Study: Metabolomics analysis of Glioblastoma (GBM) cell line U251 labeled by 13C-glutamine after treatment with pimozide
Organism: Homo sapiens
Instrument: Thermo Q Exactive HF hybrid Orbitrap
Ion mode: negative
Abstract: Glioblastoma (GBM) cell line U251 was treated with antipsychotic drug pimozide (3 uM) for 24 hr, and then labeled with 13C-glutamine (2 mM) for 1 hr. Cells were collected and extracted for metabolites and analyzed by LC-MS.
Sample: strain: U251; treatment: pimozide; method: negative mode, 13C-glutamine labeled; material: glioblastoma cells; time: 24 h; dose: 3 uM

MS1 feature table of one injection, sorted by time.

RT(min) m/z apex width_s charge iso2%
1.35 533.949 2.8e5 3 - -
1.35 205.035 1.7e5 1 - -
1.36 212.023 4.0e5 4 - -
1.36 566.050 2.8e5 5 - -
1.36 237.026 2.5e5 5 - -
1.36 781.971 2.2e5 2 - -
1.36 246.046 1.7e5 2 - -
1.36 539.461 5.6e5 4 - -
1.36 418.112 2.0e5 3 - -
1.36 792.963 1.7e5 1 - -
1.36 237.061 1.7e6 3 - -
1.36 543.941 1.7e6 5 - -
1.36 625.947 1.3e6 5 1 -
1.36 88.988 7.4e5 11 - -
1.36 516.458 5.7e5 4 - -
1.36 207.015 4.1e5 4 - -
1.36 576.960 3.0e5 4 - -
1.36 536.458 2.1e5 3 - -
1.36 595.886 3.2e5 6 1 -
1.36 310.103 3.0e5 6 - -
1.36 554.931 3.0e5 3 - -
1.36 578.011 2.2e5 5 - -
1.36 544.440 1.9e5 3 - -
1.37 539.964 2.6e5 2 - -
1.37 259.022 1.8e5 7 - -
1.37 338.988 9.1e5 23 - -
1.37 792.457 4.0e5 3 - -
1.37 217.083 5.9e5 3 - -
1.37 346.073 2.9e5 5 - -
1.37 117.019 1.8e5 8 - -
1.37 238.065 1.7e5 2 - -
1.37 386.033 6.2e5 2 1 -
1.37 391.050 4.5e5 2 - -
1.37 299.037 3.8e5 3 - -
1.37 406.069 3.6e5 3 - -
1.38 549.951 1.7e6 4 - -
1.38 149.987 3.5e5 2 - -
1.38 803.449 2.8e5 2 - -
1.38 388.058 2.4e5 1 - -
1.38 240.037 2.3e5 2 - -
1.38 601.903 2.1e5 4 - -
1.38 717.021 1.9e5 2 - -
1.38 515.963 1.8e5 4 - -
1.38 476.080 1.8e5 3 - -
1.38 597.881 1.8e5 3 - -
1.38 425.080 1.3e6 4 1 11
1.38 430.097 8.9e5 4 1 6
1.38 647.930 5.0e5 5 - -
1.38 357.103 2.9e5 3 - -
1.38 550.451 1.9e5 3 - -
1.38 452.079 1.7e5 1 - -
1.38 585.929 1.6e6 5 1 -
1.38 447.063 2.2e5 2 - -
1.39 527.448 2.1e5 2 - -
1.39 550.953 1.9e5 4 - -
1.39 587.929 5.1e5 4 - -
1.39 598.940 2.1e5 3 - -
1.39 196.976 1.9e5 8 - -
1.39 258.074 1.8e5 3 - -
1.39 194.946 2.1e5 7 - -
1.39 609.912 1.9e5 4 - -
1.39 102.020 4.0e5 2 - -
1.39 607.911 5.0e5 5 - -
1.39 150.060 2.9e5 7 - -
1.39 211.018 2.1e5 5 - -
1.39 71.014 1.9e5 2 - -
1.39 280.049 1.9e5 2 - -
1.39 136.918 1.7e5 6 - -
1.40 96.922 9.0e5 7 - -
1.40 274.104 2.9e5 3 - -
1.40 478.126 2.3e5 2 - -
1.40 150.887 4.6e5 5 - -
1.41 209.021 6.3e5 6 - -
1.41 204.004 3.1e5 6 - -
1.41 108.902 3.0e5 7 - -
1.41 208.037 2.4e5 7 - -
1.41 163.025 1.4e6 5 - -
1.41 156.925 6.4e5 7 - -
1.41 152.884 4.7e5 4 - -
1.41 214.884 2.2e5 4 - -
1.41 366.057 1.9e5 7 - -
1.41 232.010 1.9e5 7 - -
1.41 475.123 7.8e5 4 1 6
1.41 121.029 2.9e5 26 - -
1.41 201.802 2.8e5 3 - -
1.41 212.887 2.7e5 4 - -
1.41 360.971 2.0e5 7 - -
1.41 231.003 2.0e5 4 - -
1.41 110.899 2.1e5 7 - -
1.42 158.847 4.4e5 3 - -
1.42 166.833 2.7e5 3 - -
1.42 225.061 5.4e5 23 - -
1.42 457.113 4.0e5 4 1 -
1.42 136.863 3.1e5 8 - -
1.42 164.957 4.5e5 9 - -
1.42 140.996 1.9e5 4 - -
1.42 207.837 1.8e5 4 - -
1.42 105.019 4.2e5 4 - -
1.42 90.019 3.8e5 4 - -
1.43 261.072 1.8e6 3 1 2
1.44 219.062 2.8e5 3 - -
1.44 68.050 2.1e5 2 - -
1.44 283.054 1.7e5 3 - -
1.44 287.995 6.0e5 3 - -
1.44 146.028 4.0e5 3 - -
1.44 145.062 2.9e5 4 - -
1.44 193.084 2.7e5 3 - -
1.44 192.013 2.2e5 3 - -
1.44 136.991 2.0e5 2 - -
1.44 381.043 8.5e5 2 1 -
1.44 247.093 3.8e5 2 - -
1.44 543.435 2.8e5 7 - -
1.44 360.016 2.0e5 3 - -
1.45 387.114 1.9e5 3 - -
1.45 377.085 3.7e5 3 1 -
1.46 304.115 8.4e5 3 1 -
1.46 546.957 4.3e5 4 - -
1.46 535.966 1.2e6 4 - -
1.46 536.467 3.2e5 4 - -
1.46 229.083 3.6e5 2 1 -
1.46 198.000 8.6e5 2 1 40
1.46 120.038 2.0e5 2 1 -
1.46 164.019 1.9e5 2 - -
1.47 180.973 1.8e5 8 - -
1.48 554.956 2.7e5 3 - -
1.48 219.981 2.3e5 2 - -
1.48 544.466 1.8e5 3 - -
1.48 230.009 1.7e5 2 - -
1.48 135.040 1.2e6 1 - -
1.48 601.924 4.4e5 4 1 34
1.48 91.050 3.3e5 1 - -
1.48 641.941 3.1e5 5 - -
1.48 342.061 2.3e5 1 - -
1.48 628.056 2.1e5 7 - -
1.48 243.027 1.2e6 1 1 -
1.48 565.947 4.6e5 3 - -
1.48 134.037 3.6e5 1 - -
1.48 540.440 3.1e5 3 2 -
1.48 232.994 3.7e5 2 - -
1.48 237.008 3.1e5 2 - -
1.49 559.939 4.6e5 5 - -
1.49 127.001 2.0e5 7 - -
1.49 169.062 2.1e5 2 - -
1.50 524.988 1.8e5 4 1 -
1.50 331.125 2.1e5 3 - -
1.50 526.999 7.3e5 6 - -
1.50 212.955 4.0e5 4 - -
1.50 138.033 1.8e5 2 - -
1.51 192.089 1.0e6 2 - -
1.51 193.983 5.1e5 4 - -
1.51 335.052 3.0e5 2 - -
1.51 74.024 7.9e5 3 - -
1.51 318.094 4.3e5 2 - -
1.51 280.105 2.8e5 1 - -
1.51 75.000 2.6e5 4 - -
1.51 352.050 2.2e5 1 - -
1.51 348.037 2.1e5 1 - -
1.51 230.991 2.1e5 1 - -
1.51 297.044 1.8e6 3 - -
1.51 279.034 1.6e6 3 1 13
1.51 92.034 1.3e6 3 - -
1.51 523.987 1.2e6 6 - -
1.51 89.024 1.0e6 4 1 21
1.51 292.027 1.0e6 3 - -
1.51 296.041 1.0e6 3 - -
1.51 192.970 6.1e5 4 - -
1.51 196.983 5.7e5 4 - -
1.51 285.121 4.6e5 1 - -
1.51 187.072 4.5e5 2 - -
1.51 278.032 4.0e5 3 - -
1.51 256.987 3.7e5 4 - -
1.51 282.045 3.5e5 3 - -
1.51 72.993 3.1e5 4 - -
1.51 249.992 3.0e5 2 - -
1.51 260.021 3.0e5 2 - -
1.51 252.973 2.9e5 4 - -
1.51 315.013 2.7e5 3 - -
1.51 309.005 2.5e5 1 - -
1.51 277.029 2.2e5 1 - -
1.51 235.004 2.0e5 3 - -
1.51 194.986 1.7e6 4 - -
1.51 139.032 1.7e6 3 - -
1.51 205.015 1.1e6 3 - -
1.51 201.001 1.0e6 3 - -
1.51 71.014 8.5e5 3 1 -
1.51 283.048 7.2e5 3 - -
1.51 138.028 4.0e5 3 - -
1.51 192.979 2.2e5 4 - -
1.51 274.025 1.8e5 1 - -
1.51 304.991 1.7e5 2 - -
1.51 661.991 1.7e5 2 - -
1.52 222.983 3.3e5 4 - -
1.52 204.012 2.8e5 3 - -
1.52 350.989 1.9e5 2 - -
1.52 226.997 2.9e5 4 - -
1.52 216.968 3.4e5 4 - -
1.52 73.020 1.7e5 2 - -
1.53 196.073 2.9e5 2 - -
1.53 304.060 1.8e5 1 - -
1.55 459.076 2.5e5 1 - -
1.55 162.023 1.3e6 2 - -
1.55 460.079 8.7e5 1 - -
1.55 456.066 8.4e5 1 1 18
1.55 482.061 3.3e5 1 - -
1.55 219.981 1.7e5 1 - -
1.55 380.003 1.1e6 2 - -
1.55 420.021 5.1e5 2 - -
1.55 382.000 3.6e5 2 - -
1.55 478.047 3.2e5 2 - -
1.55 177.022 3.1e5 3 - -
1.55 204.088 2.9e5 1 - -
1.55 628.056 2.3e5 8 - -
1.55 230.010 1.9e5 1 - -
1.55 111.009 1.8e5 3 - -
1.55 390.032 9.4e5 2 1 -
1.55 645.096 2.7e5 1 - -
1.56 194.030 1.6e6 3 - -
1.56 173.009 4.7e5 4 - -
1.56 749.074 1.8e5 2 - -
1.57 128.010 6.3e5 2 - -
1.57 78.959 5.1e5 9 - -
1.57 483.981 1.2e6 2 1 42
1.57 545.978 2.4e5 2 - -
1.57 448.004 1.3e6 2 1 -
1.57 494.009 4.9e5 2 - -
1.58 257.006 5.2e5 1 1 -
1.58 233.078 2.4e5 2 - -
1.58 515.991 1.9e5 2 - -
1.58 238.094 4.0e5 2 - -
1.58 215.033 2.1e5 7 - -
1.58 246.978 1.9e5 1 - -
1.58 158.046 2.1e5 2 - -
1.59 157.026 4.7e5 3 1 7
1.59 161.039 3.9e5 3 - -
1.59 309.102 2.0e5 6 - -
1.59 156.925 1.9e5 5 - -
1.59 136.044 1.8e5 3 - -
1.59 178.074 5.7e5 2 - -
1.60 304.115 1.7e6 1 1 3
1.60 126.020 7.6e5 3 1 -
1.60 318.094 5.9e5 2 1 -
1.60 309.131 4.8e5 2 - -
1.60 149.047 4.6e5 3 - -
1.60 128.960 3.5e5 17 - -
1.60 180.042 3.0e5 1 - -
1.60 131.036 2.3e5 3 - -
1.60 180.973 2.1e5 6 - -
1.60 127.001 1.9e5 8 - -
1.60 326.097 2.2e5 1 1 -
1.60 260.088 2.1e5 2 - -
1.60 96.922 2.0e5 5 - -
1.60 136.863 1.8e5 6 - -
1.60 132.868 4.8e5 6 - -
1.60 190.928 4.3e5 7 - -
1.60 171.078 3.0e5 2 - -
1.60 517.110 2.0e5 1 1 -
1.61 197.808 7.9e5 2 - -
1.61 164.836 4.5e5 2 - -
1.61 376.101 4.6e5 1 1 -
1.61 199.805 3.9e5 2 - -
1.61 160.842 1.5e6 2 1 95
1.61 195.811 6.7e5 2 - -
1.61 163.025 5.6e5 1 1 -
1.61 134.865 4.8e5 6 - -
1.61 113.989 2.1e5 8 - -
1.62 239.065 5.2e5 2 1 -
1.62 146.939 2.3e5 7 - -
1.62 202.036 7.0e5 3 1 -
1.62 130.015 1.9e5 2 - -
1.63 124.991 2.0e5 1 - -
1.63 247.093 1.1e6 1 1 -
1.63 252.110 1.4e6 1 1 -
1.63 104.035 9.4e5 3 - -
1.63 248.071 2.1e5 1 - -
1.63 469.098 1.7e5 2 - -
1.64 74.025 1.1e6 2 - -
1.64 315.080 9.2e5 1 1 -
1.64 182.023 4.9e5 2 - -
1.64 244.023 4.1e5 1 - -
1.64 147.043 3.2e5 1 - -
1.64 84.045 2.6e5 1 - -
1.64 266.005 2.6e5 2 - -
1.64 595.057 1.9e5 2 1 -
1.64 359.052 5.6e5 1 1 -
1.64 530.171 5.5e5 1 1 -
1.64 282.020 2.0e5 2 - -
1.64 381.042 3.6e5 2 1 -
1.64 260.038 2.8e5 2 - -
1.64 337.071 2.5e5 2 1 -
1.64 212.000 5.5e5 2 - -
1.64 258.005 4.0e5 2 - -
1.65 247.976 4.8e5 2 - -
1.65 319.066 2.3e5 1 - -
1.65 249.973 1.7e5 2 - -
1.65 274.104 2.8e5 1 - -
1.65 172.013 6.3e5 1 - -
1.65 207.989 4.1e5 1 - -
1.65 376.100 3.7e5 1 - -
1.65 346.035 2.7e5 2 - -
1.65 166.996 2.6e5 1 - -
1.65 103.015 2.1e5 9 - -
1.65 226.083 1.6e6 1 1 -
1.65 184.059 9.5e5 1 - -
1.65 68.996 2.7e5 3 - -
1.65 339.086 2.6e5 1 - -
1.65 350.048 2.3e5 2 - -
1.65 218.018 2.2e5 1 - -
1.66 227.103 7.4e5 1 1 -
1.66 228.010 5.7e5 1 - -
1.66 203.104 4.3e5 1 - -
1.66 230.007 2.2e5 1 - -
1.66 248.115 1.9e5 1 - -
1.66 148.980 1.8e5 1 - -
1.66 260.021 1.8e5 1 - -
1.66 158.020 9.5e5 1 - -
1.66 243.098 9.2e5 1 - -
1.66 217.119 7.6e5 1 1 -
1.66 146.983 5.5e5 1 - -
1.66 262.044 2.4e5 1 - -
1.66 302.031 1.8e5 1 - -
1.66 149.046 1.4e6 1 - -
1.66 278.054 6.1e5 1 - -
1.66 281.054 5.6e5 1 - -
1.66 329.021 4.7e5 1 - -
1.66 280.051 2.6e5 1 - -
1.66 392.076 2.6e5 2 - -
1.66 283.115 2.3e5 1 - -
1.66 730.090 1.9e5 1 - -
1.66 317.483 1.8e5 1 - -
1.66 332.110 1.8e6 1 1 -
1.66 124.991 1.6e6 1 - -
1.66 346.056 1.5e6 1 1 -
1.66 201.038 1.5e6 1 - -
1.66 305.018 1.2e6 1 - -
1.66 203.067 1.2e6 1 - -
1.66 87.009 1.1e6 1 - -
1.66 149.028 1.1e6 1 - -
1.66 231.098 1.1e6 1 - -
1.66 288.083 1.1e6 1 1 28
1.66 243.062 9.2e5 1 - -
1.66 390.115 7.1e5 1 - -
1.66 698.075 6.9e5 1 1 41
1.66 558.064 6.8e5 1 - -
1.66 111.009 6.2e5 1 - -
1.66 225.007 5.8e5 1 - -
1.66 68.050 5.2e5 2 - -
1.66 702.086 5.0e5 1 2 -
1.66 330.057 4.9e5 1 - -
1.66 334.071 4.5e5 1 - -
1.66 592.042 4.4e5 1 - -
1.66 397.093 4.3e5 1 - -
1.66 147.030 4.1e5 1 - -
1.66 563.952 3.9e5 2 - -
1.66 362.050 3.7e5 1 - -
1.66 152.035 3.6e5 1 - -
1.66 139.051 3.2e5 1 - -
1.66 71.014 3.2e5 1 - -
1.66 172.026 3.2e5 1 - -
1.66 229.083 3.1e5 1 - -
1.66 162.041 3.0e5 1 - -
1.66 235.046 3.0e5 1 - -
1.66 369.098 3.0e5 1 - -
1.66 293.081 2.8e5 1 - -
1.66 171.030 2.7e5 1 - -
1.66 166.051 2.7e5 1 - -
1.66 207.051 2.7e5 1 - -
1.66 129.019 2.6e5 1 - -
1.66 286.054 2.6e5 1 - -
1.66 158.046 2.5e5 1 - -
1.66 813.142 2.4e5 0 - -
1.66 837.151 2.2e5 1 - -
1.66 346.125 2.1e5 1 - -
1.66 263.040 2.1e5 1 - -
1.66 620.021 2.0e5 1 - -
1.66 450.029 2.0e5 1 - -
1.66 273.072 1.9e5 1 - -
1.66 134.047 1.8e6 1 - -
1.66 177.051 1.4e6 1 - -
1.66 114.020 1.1e6 1 - -
1.66 179.057 1.0e6 1 - -
1.66 88.040 9.4e5 1 - -
1.66 176.056 9.2e5 1 - -
1.66 173.057 9.1e5 1 - -
1.66 156.030 8.7e5 1 - -
1.66 119.035 8.1e5 1 - -
1.66 180.061 6.8e5 1 - -
1.66 221.030 6.6e5 1 - -
1.66 662.604 6.6e5 1 - -
1.66 434.052 5.6e5 1 - -
1.66 92.034 4.7e5 1 - -
1.66 542.066 4.3e5 1 - -
1.66 205.035 3.7e5 2 - -
1.66 132.030 3.4e5 1 - -
1.66 203.020 3.1e5 1 - -
1.67 187.042 3.5e5 1 - -
1.67 576.030 2.8e5 1 - -
1.67 571.104 3.9e5 1 - -
1.67 566.089 4.5e5 1 - -
1.67 144.012 3.9e5 1 - -
1.67 254.071 1.6e6 2 - -
